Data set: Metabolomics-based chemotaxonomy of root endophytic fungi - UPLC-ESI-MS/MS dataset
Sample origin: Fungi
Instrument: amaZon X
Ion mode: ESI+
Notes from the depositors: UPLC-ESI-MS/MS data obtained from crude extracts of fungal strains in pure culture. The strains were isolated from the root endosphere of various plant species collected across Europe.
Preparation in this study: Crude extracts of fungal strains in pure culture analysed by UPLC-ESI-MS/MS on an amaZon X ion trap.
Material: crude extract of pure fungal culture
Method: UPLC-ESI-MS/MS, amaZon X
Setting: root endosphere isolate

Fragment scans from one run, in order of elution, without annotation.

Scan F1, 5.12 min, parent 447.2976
[209.175,54], [237.152,100], [238.189,35], [265.165,34], [370.891,19], [383.192,18]
[404.987,14], [413.198,14], [419.187,17], [423.777,23], [427.703,15], [428.093,40]
[429.145,77], [430.068,32], [431.065,69], [437.085,16], [439.330,18], [445.278,17]

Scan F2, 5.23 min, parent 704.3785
[418.126,20], [438.132,19], [440.116,27], [485.978,17], [513.030,25], [528.988,79]
[530.062,37], [531.009,100], [532.034,26], [616.145,18], [628.219,17], [657.617,24]
[677.992,19], [679.272,22], [679.742,17], [684.989,34], [685.939,25], [686.300,22]

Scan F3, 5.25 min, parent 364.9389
[147.161,10], [159.120,4], [187.137,11], [189.147,13], [211.150,8], [221.059,5]
[223.091,6], [249.057,6], [287.093,6], [293.115,11], [311.169,29], [327.223,8]
[329.168,95], [330.183,9], [345.188,27], [346.151,7], [347.143,100], [348.147,9]

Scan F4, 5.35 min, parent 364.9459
[175.125,6], [187.099,9], [189.128,10], [191.073,9], [215.114,5], [217.044,4]
[223.164,6], [243.136,6], [259.055,5], [293.143,5], [311.141,14], [327.169,10]
[328.162,5], [329.191,63], [345.137,26], [346.207,16], [347.158,100], [348.120,8]

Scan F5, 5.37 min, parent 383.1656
[191.065,4], [329.165,9], [345.146,6], [347.204,28], [363.186,100], [364.177,43]
[365.174,27]

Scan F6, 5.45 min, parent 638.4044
[211.113,6], [478.045,6], [540.006,6], [558.034,25], [559.040,11], [560.058,6]
[576.016,4], [602.008,21], [602.990,9], [618.093,5], [620.001,100], [620.973,37]
[621.976,12]

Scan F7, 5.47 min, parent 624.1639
[525.873,5], [542.952,8], [544.010,14], [544.967,5], [560.982,28], [562.013,65]
[563.003,28], [579.049,9], [580.010,55], [581.002,21], [581.961,7], [586.999,11]
[587.986,15], [588.996,5], [605.006,33], [605.995,100], [606.939,53], [607.960,16]

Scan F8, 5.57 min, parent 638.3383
[478.086,5], [504.014,5], [522.058,4], [540.001,10], [558.012,15], [558.988,7]
[602.010,23], [602.975,7], [619.975,100], [621.001,34], [621.961,8]

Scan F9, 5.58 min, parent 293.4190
[239.038,17], [257.059,83], [258.059,14], [275.040,100], [276.067,16]

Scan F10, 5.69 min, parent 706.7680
[380.312,7], [398.314,36], [399.302,35], [400.398,5], [560.348,100], [561.341,67]
[562.319,25]

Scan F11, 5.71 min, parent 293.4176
[229.116,4], [231.079,4], [239.068,16], [247.089,8], [257.044,87], [258.043,10]
[275.044,100], [276.023,11]

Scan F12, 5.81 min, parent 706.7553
[380.301,6], [398.277,36], [399.314,25], [560.325,100], [561.292,45], [561.442,8]
[562.277,18]

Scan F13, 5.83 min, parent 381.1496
[173.086,5], [187.092,10], [191.079,27], [193.173,6], [197.055,7], [211.148,13]
[215.081,5], [275.095,4], [277.047,5], [327.120,7], [345.143,25], [347.166,5]
[361.183,7], [362.173,5], [363.124,100], [364.157,13]

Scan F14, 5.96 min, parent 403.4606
[227.064,25], [228.165,8], [245.144,22], [249.137,9], [263.113,79], [264.107,7]
[332.095,5], [339.154,6], [344.072,5], [357.159,22], [358.158,7], [359.220,8]
[367.150,39], [368.131,7], [384.169,8], [385.141,100], [386.179,22], [387.117,25]

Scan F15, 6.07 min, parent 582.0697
[422.978,9], [424.066,8], [446.996,7], [466.030,8], [479.035,12], [495.018,15]
[496.007,11], [509.923,12], [517.050,8], [520.987,22], [533.949,23], [535.024,100]
[535.983,37], [536.954,23], [537.925,10], [539.014,15], [563.052,12], [564.969,13]

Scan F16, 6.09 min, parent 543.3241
[278.968,10], [324.967,100], [325.955,18], [326.908,8], [483.256,8], [485.094,9]
[489.233,7], [495.999,7], [496.916,11], [498.993,17], [507.145,6], [511.032,8]
[515.012,8], [517.506,9], [524.063,22], [524.969,31], [526.010,24], [527.139,24]

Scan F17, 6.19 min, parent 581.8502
[472.066,7], [474.102,7], [488.021,8], [515.990,6], [518.019,11], [533.049,6]
[534.026,100], [534.997,24], [535.930,4], [562.008,12], [562.962,12], [564.033,7]

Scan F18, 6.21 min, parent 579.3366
[471.049,15], [473.095,8], [487.061,8], [515.027,10], [517.021,11], [533.004,100]
[533.996,33], [534.946,6], [560.023,5], [561.016,14]

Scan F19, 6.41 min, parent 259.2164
[171.053,24], [191.205,15], [199.054,9], [203.121,15], [213.057,44], [231.178,6]
[241.048,100], [244.018,18]

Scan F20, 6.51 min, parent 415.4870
[199.107,9], [217.113,4], [238.175,10], [302.109,100], [303.123,16], [312.149,58]
[313.143,13], [330.158,10], [358.176,4]

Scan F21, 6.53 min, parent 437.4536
[211.077,8], [380.152,5], [401.177,100], [402.160,23], [409.177,9], [419.170,16]
[420.160,4]

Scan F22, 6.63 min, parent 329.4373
[133.176,7], [145.091,10], [147.190,8], [187.148,15], [189.173,11], [221.138,7]
[233.150,6], [237.074,5], [247.075,10], [251.162,10], [273.149,13], [275.140,8]
[283.192,11], [287.104,7], [293.165,45], [294.194,13], [311.160,100], [312.120,16]

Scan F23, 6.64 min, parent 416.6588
[134.135,6], [219.083,10], [238.112,5], [302.104,20], [303.177,8], [304.102,100]
[305.047,19], [312.134,15], [399.187,5]

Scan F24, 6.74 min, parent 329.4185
[119.135,8], [145.104,9], [147.157,11], [187.168,17], [189.150,12], [201.166,10]
[221.117,6], [237.098,9], [247.150,10], [251.140,9], [255.083,8], [265.199,8]
[273.142,13], [275.198,7], [293.169,40], [294.164,7], [311.147,100], [312.165,22]

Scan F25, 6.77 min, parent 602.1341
[343.056,38], [446.011,35], [523.940,35], [531.913,33], [539.074,48], [539.996,42]
[556.001,40], [556.917,70], [558.019,33], [565.141,51], [572.854,40], [576.045,33]
[580.431,36], [582.959,70], [583.983,62], [585.072,100], [585.974,99], [591.997,39]

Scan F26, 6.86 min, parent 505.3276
[191.070,27], [192.071,5], [203.072,29], [235.107,90], [236.132,12], [247.069,70]
[248.050,11], [271.015,100], [272.004,17], [461.050,52], [462.076,17], [487.023,5]

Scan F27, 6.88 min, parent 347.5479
[187.129,5], [189.177,7], [221.051,8], [293.181,6], [311.177,16], [312.112,4]
[328.117,5], [329.184,100], [330.169,22]

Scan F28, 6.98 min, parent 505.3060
[191.045,36], [203.028,25], [235.087,100], [236.077,22], [247.061,67], [248.150,8]
[271.019,97], [459.180,8], [461.063,54], [462.045,21], [463.012,16], [469.233,13]
[476.032,38], [477.017,23], [486.929,18], [487.170,12], [488.000,11], [489.020,33]

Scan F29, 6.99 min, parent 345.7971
[123.072,5], [145.134,8], [187.163,4], [203.150,5], [217.104,6], [251.150,4]
[269.141,5], [281.199,8], [287.148,64], [288.141,12], [291.153,12], [299.147,15]
[309.138,40], [310.148,8], [311.146,4], [327.146,100], [328.147,20], [329.164,11]

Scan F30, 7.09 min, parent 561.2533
[203.046,13], [312.967,7], [340.981,55], [341.986,9], [367.023,8], [497.034,46]
[498.047,16], [499.004,15], [500.983,27], [502.001,11], [515.005,95], [516.036,35]
[517.007,13], [524.963,100], [525.989,36], [542.977,96], [543.970,26], [545.022,6]
